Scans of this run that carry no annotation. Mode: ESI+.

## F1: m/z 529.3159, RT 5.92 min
m/z (Th)|rel. int. (%)
148.009|11
208.140|2
225.114|17
226.118|2
327.200|2
380.183|2
509.294|4
511.304|4
527.212|2
527.300|58
529.315|100

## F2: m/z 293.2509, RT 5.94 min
m/z (Th)|rel. int. (%)
70.988|25
81.076|41
93.076|24
95.092|58
119.090|30
133.106|28
135.121|26
145.104|36
147.120|29
159.122|65
161.135|25
206.119|33
213.124|25
215.123|55
222.132|30
224.129|61
231.137|62
240.143|100

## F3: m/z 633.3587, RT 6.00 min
m/z (Th)|rel. int. (%)
85.035|9
119.091|3
122.032|4
130.055|2
130.091|11
131.091|4
144.107|9
145.106|4
148.102|2
164.042|3
183.070|3
274.113|5
411.256|7
456.311|4
472.343|2
504.315|3
563.376|8
633.358|100

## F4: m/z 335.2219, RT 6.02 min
m/z (Th)|rel. int. (%)
81.077|4
95.092|6
105.076|5
119.087|5
123.044|4
133.106|4
147.123|5
151.080|100
152.084|5
177.094|4
191.110|15
205.130|4
335.221|29

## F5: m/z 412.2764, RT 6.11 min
m/z (Th)|rel. int. (%)
95.091|13
109.107|9
121.107|8
133.108|7
135.121|15
147.121|16
149.137|14
161.136|13
163.154|7
175.153|10
195.141|9
215.183|11
229.199|7
247.172|12
275.203|9
357.281|100
358.284|21
395.226|12

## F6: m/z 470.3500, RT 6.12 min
m/z (Th)|rel. int. (%)
85.034|63
95.091|8
107.091|6
109.106|6
121.106|17
135.122|16
144.107|18
147.121|8
149.136|8
161.136|7
165.096|5
165.131|6
259.208|10
277.220|35
278.223|9
361.241|11
379.250|13
470.350|100

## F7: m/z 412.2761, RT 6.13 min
m/z (Th)|rel. int. (%)
95.091|11
107.091|10
109.106|10
119.092|11
121.106|12
133.107|10
135.122|14
147.121|20
149.137|16
161.137|13
163.153|11
195.143|12
215.184|17
247.173|14
261.190|10
275.204|10
357.282|100
358.284|25

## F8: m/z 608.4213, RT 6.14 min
m/z (Th)|rel. int. (%)
165.095|4
221.157|4
339.269|4
357.282|100
358.285|29
359.288|5
412.276|3
431.249|18
432.251|5
447.243|4
449.260|44
450.263|13
467.269|23
468.272|7

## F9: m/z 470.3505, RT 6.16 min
m/z (Th)|rel. int. (%)
85.034|41
95.091|8
107.090|6
109.106|7
121.106|15
135.121|19
144.107|15
147.122|8
159.121|7
165.097|10
277.221|33
278.225|6
379.249|8
431.247|9
449.261|12
467.277|8
468.283|7
470.352|100

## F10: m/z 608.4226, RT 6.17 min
m/z (Th)|rel. int. (%)
165.097|8
195.142|5
214.052|13
215.055|8
261.191|4
357.282|100
358.285|31
394.267|4
413.238|5
431.248|18
432.254|5
447.246|4
449.260|55
450.265|16
467.269|24
468.273|8
605.330|20
606.332|6

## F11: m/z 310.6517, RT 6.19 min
m/z (Th)|rel. int. (%)
91.060|11
123.048|40
145.105|15
147.122|12
159.122|11
186.025|12
199.150|12
202.023|16
204.037|12
220.032|25
222.048|25
230.018|21
238.042|31
240.059|18
248.027|42
266.036|100
284.047|14
293.213|12

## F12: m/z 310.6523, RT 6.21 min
m/z (Th)|rel. int. (%)
109.106|9
119.090|12
123.049|29
145.106|9
159.122|15
186.027|21
202.020|15
204.036|11
220.032|25
222.045|20
230.016|17
238.043|54
239.185|10
240.060|21
248.028|46
254.207|8
266.037|100
284.050|16

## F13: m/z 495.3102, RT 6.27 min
m/z (Th)|rel. int. (%)
131.076|3
149.136|2
165.095|8
184.077|5
187.042|2
327.198|6
333.245|5
355.191|2
357.284|2
411.251|3
449.260|2
461.296|5
461.797|2
477.295|2
479.315|2
493.255|2
493.304|3
495.308|100

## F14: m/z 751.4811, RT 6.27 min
m/z (Th)|rel. int. (%)
131.075|1
679.460|7
680.465|2
751.482|100

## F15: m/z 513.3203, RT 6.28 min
m/z (Th)|rel. int. (%)
151.080|2
329.177|2
413.233|7
431.248|2
449.259|4
467.267|2
493.294|9
494.299|3
495.310|2
511.305|42
513.321|100

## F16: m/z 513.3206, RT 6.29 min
m/z (Th)|rel. int. (%)
151.080|1
329.176|1
411.252|1
413.235|4
414.232|1
415.285|2
431.249|2
449.260|4
467.273|2
493.296|5
494.298|2
495.314|2
511.305|33
513.321|100

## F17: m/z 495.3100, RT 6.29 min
m/z (Th)|rel. int. (%)
121.105|2
147.120|2
165.096|11
184.079|6
191.109|3
203.110|3
205.128|4
317.247|4
327.196|9
333.242|7
355.191|3
357.281|3
411.253|7
412.254|3
449.262|3
493.257|3
493.297|4
495.310|100

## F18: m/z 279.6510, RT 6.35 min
m/z (Th)|rel. int. (%)
81.075|14
86.102|16
95.092|12
104.112|54
112.996|21
118.926|17
125.004|27
131.007|17
136.936|20
149.017|16
154.946|24
162.952|12
172.957|20
180.962|32
184.078|100
198.972|27
216.981|25
228.981|17

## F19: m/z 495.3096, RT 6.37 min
m/z (Th)|rel. int. (%)
123.051|1
165.095|4
179.074|1
184.076|1
284.238|1
327.197|5
328.197|1
333.245|1
342.178|1
355.190|3
367.216|1
395.224|1
396.226|1
411.252|9
412.256|2
477.298|3
493.295|1
495.310|100

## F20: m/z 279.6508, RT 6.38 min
m/z (Th)|rel. int. (%)
81.076|17
93.075|13
95.091|14
104.112|74
112.997|37
125.004|45
131.007|21
136.937|35
149.017|25
154.946|32
162.952|16
172.957|29
180.960|24
184.077|100
198.970|37
210.969|15
216.984|33
228.982|17

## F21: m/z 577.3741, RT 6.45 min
m/z (Th)|rel. int. (%)
97.070|12
107.090|6
109.070|15
141.024|44
145.107|5
149.101|7
159.033|10
195.006|8
203.147|7
257.191|29
258.197|6
271.208|14
365.320|13
383.333|100
384.337|31
401.340|26
402.344|12
577.372|6

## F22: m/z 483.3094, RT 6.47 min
m/z (Th)|rel. int. (%)
109.107|2
147.122|1
155.091|1
159.126|1
184.079|2
187.151|1
308.299|15
309.299|4
367.179|1
446.286|10
446.794|3
463.283|3
465.308|1
467.217|1
480.277|1
480.348|1
481.292|18
483.309|100

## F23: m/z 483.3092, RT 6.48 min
m/z (Th)|rel. int. (%)
95.090|2
131.077|3
145.034|2
161.140|2
175.152|3
177.059|5
184.077|4
293.216|2
308.298|45
309.301|14
310.299|2
317.247|2
411.327|2
446.291|8
446.783|5
464.279|2
481.297|24
483.310|100

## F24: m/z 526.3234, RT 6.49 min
m/z (Th)|rel. int. (%)
93.076|3
103.083|5
126.027|5
131.076|6
159.123|4
165.095|17
194.107|4
201.100|6
230.118|6
427.357|4
490.311|30
490.818|17
491.314|9
507.264|4
511.305|4
524.269|5
524.334|4
526.324|100

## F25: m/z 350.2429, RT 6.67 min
m/z (Th)|rel. int. (%)
95.092|26
109.106|27
123.049|49
177.107|37
184.113|25
193.122|48
202.125|26
245.110|18
247.089|20
261.102|29
275.120|19
302.221|24
311.225|24
317.182|22
325.224|24
332.233|71
332.732|20
335.192|100

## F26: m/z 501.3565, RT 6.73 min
m/z (Th)|rel. int. (%)
131.075|1
187.041|1
202.127|1
325.222|1
332.228|1
337.275|2
341.240|1
350.245|2
350.748|1
353.203|1
355.220|1
371.211|1
445.273|1
469.362|1
498.325|1
498.375|1
499.375|11
501.356|100

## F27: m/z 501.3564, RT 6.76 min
m/z (Th)|rel. int. (%)
104.111|1
184.077|1
187.038|1
281.148|1
331.265|1
337.275|2
341.244|1
350.240|1
371.220|1
413.196|1
431.216|1
443.252|1
445.269|1
483.354|1
498.325|1
498.367|2
499.377|12
501.357|100

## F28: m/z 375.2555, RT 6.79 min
m/z (Th)|rel. int. (%)
107.093|5
109.108|4
123.049|8
123.086|4
123.124|5
135.123|5
149.065|9
151.080|100
152.083|11
163.079|15
177.095|9
191.110|26
205.126|9
319.197|5
335.194|4
337.207|11
355.221|9
369.198|5

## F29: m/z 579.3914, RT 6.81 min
m/z (Th)|rel. int. (%)
135.121|10
141.023|46
147.120|9
159.034|9
161.137|9
179.183|8
187.152|11
201.168|8
203.183|7
241.199|18
255.214|17
259.210|12
367.339|100
368.342|29
385.349|54
386.352|17
577.361|24
577.857|11

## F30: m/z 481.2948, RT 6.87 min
m/z (Th)|rel. int. (%)
104.113|19
109.107|7
125.004|10
165.095|36
166.099|6
181.031|8
184.078|21
187.040|39
191.113|5
203.112|6
205.126|9
231.143|7
317.249|100
318.252|28
319.255|5
425.345|6
479.283|7
481.295|58

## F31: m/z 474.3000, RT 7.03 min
m/z (Th)|rel. int. (%)
95.092|6
107.090|6
121.105|5
123.121|5
131.075|7
133.106|5
135.122|7
139.029|5
161.138|6
165.095|57
194.111|5
201.008|9
203.112|9
205.126|15
231.140|11
438.293|32
438.788|18
474.301|100

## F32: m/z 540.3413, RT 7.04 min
m/z (Th)|rel. int. (%)
117.095|2
131.076|2
175.138|3
184.079|1
233.085|1
313.198|1
361.185|2
389.254|1
419.225|2
497.362|2
504.329|5
504.828|2
505.335|2
511.336|3
511.839|1
512.338|1
538.315|1
540.340|100

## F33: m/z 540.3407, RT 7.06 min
m/z (Th)|rel. int. (%)
95.092|1
103.045|1
117.097|2
175.138|2
203.072|1
233.179|1
238.118|1
279.094|1
361.192|2
389.258|1
419.223|2
477.268|1
504.329|2
504.832|1
511.849|1
535.314|1
538.302|1
540.341|100

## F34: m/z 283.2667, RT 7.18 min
m/z (Th)|rel. int. (%)
69.077|47
81.077|33
83.092|68
93.076|80
95.091|71
97.071|48
97.107|67
107.091|86
109.107|45
111.086|34
121.106|77
125.101|39
135.122|100
139.117|35
149.138|72
153.133|27
163.152|48
177.169|28

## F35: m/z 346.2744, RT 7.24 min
m/z (Th)|rel. int. (%)
151.080|13
346.274|100

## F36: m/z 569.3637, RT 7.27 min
m/z (Th)|rel. int. (%)
103.045|1
117.097|3
121.104|1
123.122|1
131.077|1
151.079|1
165.096|6
175.136|2
233.178|2
361.184|2
419.230|1
477.272|1
533.349|2
533.851|2
535.311|1
540.363|2
540.861|2
569.362|100

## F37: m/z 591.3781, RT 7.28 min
m/z (Th)|rel. int. (%)
117.097|2
148.009|2
151.081|12
152.082|2
175.080|2
175.138|3
191.115|4
205.126|2
217.089|2
313.203|2
347.171|2
555.371|2
562.373|3
562.874|3
579.338|2
589.376|2
589.409|3
591.375|100

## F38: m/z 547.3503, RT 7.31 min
m/z (Th)|rel. int. (%)
103.045|1
104.111|3
117.097|4
175.137|2
184.078|5
236.080|2
313.204|1
375.205|2
433.246|2
487.286|3
488.286|1
505.320|2
511.339|2
518.340|2
518.848|2
523.341|2
545.360|1
547.349|100

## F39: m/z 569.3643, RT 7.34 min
m/z (Th)|rel. int. (%)
97.105|2
99.087|2
117.097|2
142.945|2
165.094|5
165.130|2
175.139|3
238.117|2
313.205|2
419.231|3
477.270|2
535.309|2
540.361|2
540.864|3
541.351|2
569.364|100

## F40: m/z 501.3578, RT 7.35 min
m/z (Th)|rel. int. (%)
131.076|1
133.105|1
165.095|1
230.118|1
337.271|1
467.310|4
467.814|3
468.315|1
498.330|2
499.266|1
499.343|8
501.358|100

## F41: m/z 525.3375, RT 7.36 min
m/z (Th)|rel. int. (%)
86.102|3
104.113|17
117.096|3
125.003|4
184.078|80
185.080|4
186.087|3
258.115|3
341.311|14
353.316|4
447.290|3
489.330|3
496.333|5
496.839|6
505.298|4
505.338|3
525.337|100

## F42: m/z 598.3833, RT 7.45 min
m/z (Th)|rel. int. (%)
81.075|2
89.063|1
117.097|4
123.049|2
131.075|6
175.140|1
403.360|4
404.364|2
419.227|1
457.338|2
562.373|14
562.873|10
563.372|5
569.382|3
569.888|1
570.392|1
595.356|2
598.382|100

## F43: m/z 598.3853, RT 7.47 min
m/z (Th)|rel. int. (%)
81.078|1
115.082|1
117.096|5
123.049|2
131.075|3
175.137|2
233.175|2
279.232|1
303.146|1
361.188|2
403.359|3
457.325|1
562.368|4
562.875|4
563.372|2
569.380|2
569.881|2
598.382|100

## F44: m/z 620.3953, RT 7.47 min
m/z (Th)|rel. int. (%)
81.038|1
103.044|2
117.096|7
131.075|2
163.102|1
165.096|3
175.137|4
233.177|3
255.156|1
371.240|1
405.210|2
584.386|3
584.890|2
591.392|3
591.898|2
617.407|2
618.414|1
620.396|100

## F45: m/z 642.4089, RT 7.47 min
m/z (Th)|rel. int. (%)
87.050|2
117.095|8
131.075|2
133.092|2
165.096|17
175.137|2
199.024|3
233.175|3
313.202|2
429.376|2
449.233|2
465.373|3
469.366|22
470.368|6
606.396|2
613.407|5
613.919|2
642.409|100

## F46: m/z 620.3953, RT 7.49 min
m/z (Th)|rel. int. (%)
103.045|2
117.096|6
165.095|13
175.135|3
233.176|2
322.266|1
347.168|2
371.239|1
389.252|2
405.208|2
463.252|1
505.330|1
579.336|1
584.377|2
591.393|3
591.893|2
617.439|2
620.394|100

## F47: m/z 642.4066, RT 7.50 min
m/z (Th)|rel. int. (%)
117.096|3
165.095|15
166.101|2
175.137|4
199.023|3
233.179|3
253.123|2
333.154|2
389.250|2
449.239|2
465.365|3
469.365|21
470.372|5
606.898|2
613.397|3
613.912|3
623.360|2
642.409|100

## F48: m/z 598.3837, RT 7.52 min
m/z (Th)|rel. int. (%)
103.045|1
117.096|3
123.051|1
175.137|2
205.112|1
313.200|1
361.187|2
389.256|1
419.229|2
477.264|1
535.306|2
562.379|1
569.384|2
569.881|2
593.353|2
595.452|2
596.333|1
598.381|100

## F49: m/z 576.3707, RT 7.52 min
m/z (Th)|rel. int. (%)
87.051|1
103.045|2
108.092|1
117.096|2
175.137|3
233.181|1
276.069|2
375.201|1
389.253|1
433.242|2
491.290|1
540.362|1
540.859|1
547.366|3
547.870|2
548.375|1
549.320|1
576.370|100

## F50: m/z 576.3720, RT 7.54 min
m/z (Th)|rel. int. (%)
103.046|1
117.097|4
132.054|1
157.126|1
175.138|2
276.067|2
371.239|1
375.201|2
389.253|1
433.245|3
434.242|1
491.281|1
540.861|1
547.368|3
547.873|2
549.332|1
573.378|1
576.370|100

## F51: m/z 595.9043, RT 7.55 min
m/z (Th)|rel. int. (%)
59.057|38
103.043|46
117.095|99
151.081|76
175.140|63
313.201|45
361.191|99
419.222|69
419.362|100
477.269|57
535.306|41
562.871|45
569.376|82
569.887|42
570.386|47
592.395|76
592.914|39
593.351|58

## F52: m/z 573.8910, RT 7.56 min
m/z (Th)|rel. int. (%)
99.086|31
103.046|38
117.097|97
133.090|24
175.138|65
179.104|24
245.132|25
276.069|100
317.163|41
375.206|43
433.239|36
491.288|57
492.290|25
547.376|45
547.870|58
549.330|47
570.387|27
571.402|35

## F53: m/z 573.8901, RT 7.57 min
m/z (Th)|rel. int. (%)
81.039|27
87.051|52
89.065|27
99.086|24
103.046|37
117.097|47
125.103|32
131.073|26
175.137|100
276.070|40
313.205|26
375.197|27
491.291|25
547.375|75
549.328|64
570.378|38
570.884|52
571.372|40

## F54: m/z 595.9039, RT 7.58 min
m/z (Th)|rel. int. (%)
99.086|42
103.045|60
117.096|51
123.051|40
147.070|36
151.079|51
175.138|100
309.239|50
337.255|37
419.230|50
419.362|51
462.270|40
463.266|39
569.385|38
592.395|51
592.901|82
593.359|88
594.347|39

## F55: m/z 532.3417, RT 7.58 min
m/z (Th)|rel. int. (%)
87.047|6
95.092|6
99.086|6
117.096|6
131.077|6
145.106|7
175.135|6
496.331|51
496.832|21
497.334|9
529.368|5
532.344|100

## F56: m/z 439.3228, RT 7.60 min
m/z (Th)|rel. int. (%)
105.076|16
107.091|16
109.106|24
119.091|18
121.107|19
123.049|30
123.123|21
133.106|16
135.120|17
147.122|23
159.122|15
161.137|20
163.151|14
165.096|100
189.166|16
203.183|23
205.128|31
229.198|14

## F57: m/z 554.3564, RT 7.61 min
m/z (Th)|rel. int. (%)
117.060|2
117.094|2
133.090|1
175.137|2
184.080|1
313.201|1
313.276|2
331.209|2
389.214|2
389.244|2
447.259|2
505.299|2
525.355|4
525.854|2
551.358|1
554.357|100

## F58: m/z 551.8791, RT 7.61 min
m/z (Th)|rel. int. (%)
117.061|39
117.096|42
157.128|25
175.138|31
313.194|26
371.245|25
389.251|25
447.256|39
505.302|36
518.347|28
525.359|100
525.862|27
549.339|26

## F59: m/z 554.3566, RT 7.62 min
m/z (Th)|rel. int. (%)
117.061|1
145.090|1
175.138|2
255.162|1
292.226|1
313.199|1
313.275|1
331.180|3
389.228|2
447.265|2
487.340|2
505.297|2
525.349|7
525.857|4
554.356|100

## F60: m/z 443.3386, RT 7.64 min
m/z (Th)|rel. int. (%)
95.091|6
107.092|3
109.107|4
121.106|4
123.120|3
135.123|4
147.121|3
149.138|6
151.081|4
161.138|6
163.154|5
165.095|10
175.153|4
189.167|3
201.169|3
203.185|5
229.197|3
443.337|100

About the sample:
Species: Mus musculus
Mass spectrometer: impact
Preparation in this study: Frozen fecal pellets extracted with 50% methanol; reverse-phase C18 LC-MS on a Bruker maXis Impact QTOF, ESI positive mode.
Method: LC-MS C18 positive ESI, maXis Impact
Material: feces
Health: Chagas disease (infected)
Extract: 50% methanol
Treatment: Trypanosoma cruzi infection (CL+Luc)
Latitude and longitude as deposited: 32.84 N, 117.26 W
Infection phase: pre
Time: day 0 post-infection
Keywords: Chagas, fecal, Trypanosoma cruzi
